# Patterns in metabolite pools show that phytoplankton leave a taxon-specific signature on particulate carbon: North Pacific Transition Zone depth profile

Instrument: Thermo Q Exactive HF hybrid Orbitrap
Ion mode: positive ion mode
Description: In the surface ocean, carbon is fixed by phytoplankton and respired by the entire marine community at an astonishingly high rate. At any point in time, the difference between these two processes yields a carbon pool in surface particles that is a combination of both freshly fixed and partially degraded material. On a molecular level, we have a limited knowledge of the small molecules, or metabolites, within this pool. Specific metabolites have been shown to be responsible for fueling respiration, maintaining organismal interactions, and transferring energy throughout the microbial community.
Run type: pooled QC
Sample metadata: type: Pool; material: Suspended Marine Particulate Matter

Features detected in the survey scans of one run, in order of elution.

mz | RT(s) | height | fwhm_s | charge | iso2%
173.129 | 266 | 3.7e4 | 79 | - | -
106.053 | 267 | 3.6e4 | 109 | - | -
211.299 | 267 | 3.2e4 | 27 | - | -
212.895 | 267 | 3.2e4 | 27 | - | -
180.088 | 268 | 4.3e4 | 23 | - | -
434.669 | 268 | 4.0e4 | 4 | - | -
485.181 | 269 | 6.6e4 | 18 | - | -
177.033 | 269 | 4.3e4 | 11 | - | -
283.165 | 269 | 4.2e4 | 95 | - | -
154.086 | 269 | 3.7e4 | 111 | - | -
242.158 | 269 | 3.5e4 | 20 | - | -
149.107 | 269 | 3.4e4 | 13 | - | -
211.108 | 270 | 3.7e4 | 43 | - | -
174.103 | 270 | 4.2e4 | 157 | - | -
330.264 | 270 | 3.3e4 | 45 | - | -
234.135 | 270 | 3.1e4 | 16 | - | -
93.045 | 272 | 3.6e4 | 28 | - | -
141.047 | 273 | 2.0e5 | 23 | - | -
274.092 | 273 | 1.8e5 | 23 | - | -
399.911 | 273 | 9.6e4 | 74 | - | -
202.108 | 273 | 8.9e4 | 24 | - | -
170.081 | 273 | 5.9e4 | 43 | - | -
213.196 | 273 | 4.8e4 | 25 | - | -
177.077 | 273 | 3.9e4 | 95 | - | -
115.095 | 273 | 3.8e4 | 18 | - | -
270.109 | 273 | 3.7e4 | 17 | - | -
140.071 | 273 | 3.1e4 | 6 | - | -
126.055 | 274 | 3.5e4 | 101 | - | -
227.494 | 274 | 3.0e4 | 33 | - | -
272.092 | 275 | 5.5e4 | 27 | - | -
172.097 | 275 | 3.1e4 | 55 | - | -
240.123 | 276 | 3.5e4 | 32 | - | -
214.127 | 276 | 3.0e4 | 7 | - | -
170.048 | 277 | 1.1e5 | 28 | - | -
232.154 | 277 | 8.0e4 | 36 | - | -
71.061 | 277 | 3.3e4 | 26 | - | -
230.103 | 277 | 3.3e4 | 32 | - | -
85.051 | 279 | 3.9e4 | 19 | - | -
242.158 | 279 | 3.5e4 | 49 | - | -
91.030 | 281 | 6.0e4 | 196 | - | -
434.669 | 282 | 4.1e4 | 12 | - | -
186.222 | 282 | 3.1e4 | 31 | - | -
285.030 | 283 | 1.0e5 | 187 | - | -
119.035 | 283 | 4.9e4 | 17 | - | -
110.080 | 284 | 3.4e4 | 34 | - | -
269.035 | 284 | 3.3e4 | 8 | - | -
406.223 | 286 | 3.6e4 | 78 | - | -
230.118 | 286 | 3.1e4 | 18 | - | -
137.059 | 287 | 1.3e5 | 17 | - | -
447.096 | 287 | 5.5e4 | 11 | - | -
182.081 | 287 | 3.9e4 | 22 | - | -
373.093 | 288 | 2.7e5 | 175 | - | -
101.108 | 288 | 4.2e4 | 188 | - | -
108.056 | 288 | 4.0e4 | 198 | - | -
133.076 | 288 | 3.1e4 | 48 | - | -
347.150 | 289 | 1.4e5 | 17 | - | -
386.042 | 289 | 9.9e4 | 16 | - | -
421.233 | 289 | 3.6e4 | 37 | - | -
258.109 | 289 | 3.5e4 | 16 | - | -
168.088 | 289 | 3.3e4 | 32 | - | -
120.056 | 289 | 3.2e4 | 7 | - | -
198.080 | 291 | 9.2e4 | 15 | - | -
187.097 | 291 | 3.7e4 | 62 | - | -
166.050 | 291 | 3.1e4 | 13 | - | -
318.170 | 291 | 3.0e4 | 19 | - | -
238.107 | 292 | 3.8e4 | 42 | - | -
374.229 | 292 | 3.1e4 | 26 | - | -
370.186 | 293 | 3.1e4 | 7 | - | -
167.101 | 294 | 3.5e4 | 14 | - | -
311.127 | 294 | 3.1e4 | 14 | - | -
174.113 | 295 | 3.8e4 | 28 | - | -
284.197 | 295 | 3.2e4 | 49 | - | -
319.055 | 296 | 4.3e4 | 16 | - | -
278.248 | 296 | 3.6e4 | 6 | - | -
150.091 | 296 | 3.2e4 | 28 | - | -
302.208 | 296 | 3.2e4 | 5 | - | -
314.145 | 297 | 7.1e4 | 17 | - | -
358.171 | 297 | 6.2e4 | 19 | - | -
127.033 | 297 | 5.4e4 | 48 | - | -
206.129 | 297 | 3.5e4 | 41 | - | -
111.075 | 297 | 3.3e4 | 23 | - | -
165.139 | 297 | 3.2e4 | 51 | - | -
354.051 | 298 | 6.7e4 | 106 | - | -
530.143 | 298 | 4.8e4 | 13 | - | -
161.096 | 298 | 3.9e4 | 178 | - | -
183.102 | 298 | 3.4e4 | 33 | - | -
220.118 | 299 | 5.2e4 | 39 | - | -
299.160 | 299 | 4.2e4 | 72 | - | -
193.002 | 299 | 4.0e4 | 80 | - | -
209.052 | 299 | 3.8e4 | 11 | - | -
93.045 | 299 | 3.4e4 | 39 | - | -
259.255 | 299 | 3.3e4 | 33 | - | -
100.051 | 299 | 3.1e4 | 14 | - | -
215.103 | 299 | 3.0e4 | 10 | - | -
121.072 | 300 | 3.8e4 | 39 | - | -
399.394 | 300 | 3.4e4 | 33 | - | -
251.985 | 301 | 5.0e4 | 201 | - | -
399.911 | 303 | 9.6e4 | 30 | - | -
124.042 | 303 | 8.0e4 | 83 | - | -
242.113 | 303 | 3.8e4 | 18 | - | -
211.299 | 303 | 3.3e4 | 27 | - | -
234.134 | 303 | 3.2e4 | 23 | - | -
120.066 | 303 | 3.0e4 | 89 | - | -
397.912 | 304 | 1.1e5 | 22 | - | -
240.123 | 305 | 3.3e4 | 25 | - | -
188.958 | 306 | 2.0e5 | 38 | - | -
182.105 | 306 | 4.4e4 | 17 | - | -
209.103 | 306 | 3.4e4 | 10 | - | -
243.134 | 306 | 3.2e4 | 28 | - | -
180.096 | 308 | 7.1e4 | 21 | - | -
415.211 | 308 | 3.3e4 | 42 | - | -
188.118 | 309 | 3.3e4 | 9 | - | -
190.957 | 310 | 1.8e5 | 36 | - | -
146.118 | 310 | 3.4e4 | 10 | - | -
177.077 | 310 | 3.2e4 | 16 | - | -
134.090 | 312 | 1.3e5 | 22 | - | -
182.109 | 312 | 6.8e4 | 23 | - | -
310.129 | 312 | 4.2e4 | 23 | - | -
133.084 | 313 | 7.1e4 | 22 | - | -
266.007 | 313 | 3.6e4 | 11 | - | -
185.165 | 314 | 2.0e5 | 27 | - | -
162.076 | 314 | 3.5e4 | 35 | - | -
445.666 | 314 | 3.0e4 | 6 | - | -
131.163 | 316 | 3.3e4 | 93 | - | -
133.076 | 317 | 3.6e4 | 11 | - | -
110.080 | 317 | 3.5e4 | 13 | - | -
172.097 | 317 | 3.4e4 | 14 | - | -
221.095 | 320 | 9.9e4 | 18 | - | -
191.129 | 320 | 3.7e4 | 137 | - | -
192.138 | 320 | 3.2e4 | 8 | - | -
147.092 | 320 | 3.1e4 | 9 | - | -
195.081 | 321 | 2.0e5 | 43 | - | -
135.097 | 321 | 9.2e4 | 30 | - | -
196.144 | 321 | 4.0e4 | 137 | - | -
423.120 | 321 | 3.6e4 | 8 | - | -
230.118 | 321 | 3.2e4 | 25 | - | -
181.170 | 322 | 2.0e5 | 407 | - | -
103.055 | 322 | 1.9e5 | 23 | - | -
150.103 | 322 | 1.0e5 | 402 | - | -
144.081 | 322 | 7.0e4 | 23 | - | -
416.067 | 322 | 6.1e4 | 16 | - | -
313.996 | 322 | 5.9e4 | 189 | - | -
244.133 | 322 | 4.1e4 | 120 | - | -
280.121 | 322 | 3.7e4 | 57 | - | -
100.051 | 322 | 3.7e4 | 11 | - | -
399.394 | 322 | 3.7e4 | 5 | - | -
186.222 | 322 | 3.6e4 | 19 | - | -
297.160 | 323 | 7.0e4 | 262 | - | -
138.140 | 323 | 5.6e4 | 9 | - | -
209.129 | 323 | 3.6e4 | 27 | - | -
227.212 | 323 | 3.5e4 | 9 | - | -
432.238 | 324 | 4.8e4 | 13 | - | -
353.353 | 324 | 4.5e4 | 60 | - | -
414.260 | 324 | 4.4e4 | 146 | - | -
239.149 | 324 | 3.2e4 | 10 | - | -
177.071 | 324 | 3.2e4 | 6 | - | -
203.129 | 324 | 3.1e4 | 33 | - | -
149.060 | 325 | 5.8e4 | 71 | - | -
274.274 | 325 | 5.3e4 | 116 | - | -
193.144 | 325 | 4.8e4 | 192 | - | -
272.150 | 325 | 3.3e4 | 9 | - | -
118.065 | 325 | 2.7e5 | 77 | - | -
365.141 | 325 | 6.2e4 | 10 | - | -
128.107 | 325 | 5.6e4 | 180 | - | -
226.180 | 325 | 4.8e4 | 11 | - | -
211.299 | 325 | 3.9e4 | 6 | - | -
375.961 | 325 | 3.7e4 | 5 | - | -
328.202 | 325 | 3.7e4 | 39 | - | -
166.046 | 325 | 3.3e4 | 11 | - | -
73.077 | 326 | 1.4e5 | 5 | - | -
103.087 | 326 | 1.2e5 | 109 | - | -
145.097 | 326 | 6.7e4 | 13 | - | -
130.123 | 326 | 6.6e4 | 35 | - | -
137.082 | 326 | 6.5e4 | 7 | - | -
156.049 | 326 | 5.3e4 | 12 | - | -
211.144 | 326 | 5.3e4 | 78 | - | -
204.113 | 326 | 5.2e4 | 189 | - | -
165.077 | 326 | 4.5e4 | 82 | - | -
114.055 | 326 | 4.4e4 | 131 | - | -
184.108 | 326 | 4.2e4 | 7 | - | -
218.129 | 326 | 3.9e4 | 179 | - | -
128.131 | 327 | 1.4e5 | 20 | - | -
246.145 | 327 | 6.3e4 | 111 | - | -
196.116 | 327 | 5.8e4 | 14 | - | -
210.124 | 327 | 3.9e4 | 12 | - | -
102.075 | 327 | 3.6e4 | 6 | - | -
356.938 | 328 | 7.8e4 | 56 | - | -
165.071 | 328 | 5.7e4 | 16 | - | -
213.094 | 329 | 1.3e5 | 29 | - | -
241.003 | 329 | 7.7e4 | 18 | - | -
377.174 | 329 | 6.1e4 | 21 | - | -
227.495 | 329 | 5.1e4 | 6 | - | -
92.050 | 329 | 4.9e4 | 8 | - | -
219.124 | 329 | 4.9e4 | 68 | - | -
225.123 | 329 | 4.1e4 | 49 | - | -
190.050 | 329 | 3.9e4 | 13 | - | -
119.069 | 329 | 3.8e4 | 23 | - | -
656.253 | 330 | 1.9e5 | 39 | 1 | -
277.890 | 330 | 1.2e5 | 53 | - | -
312.909 | 330 | 1.1e5 | 38 | - | -
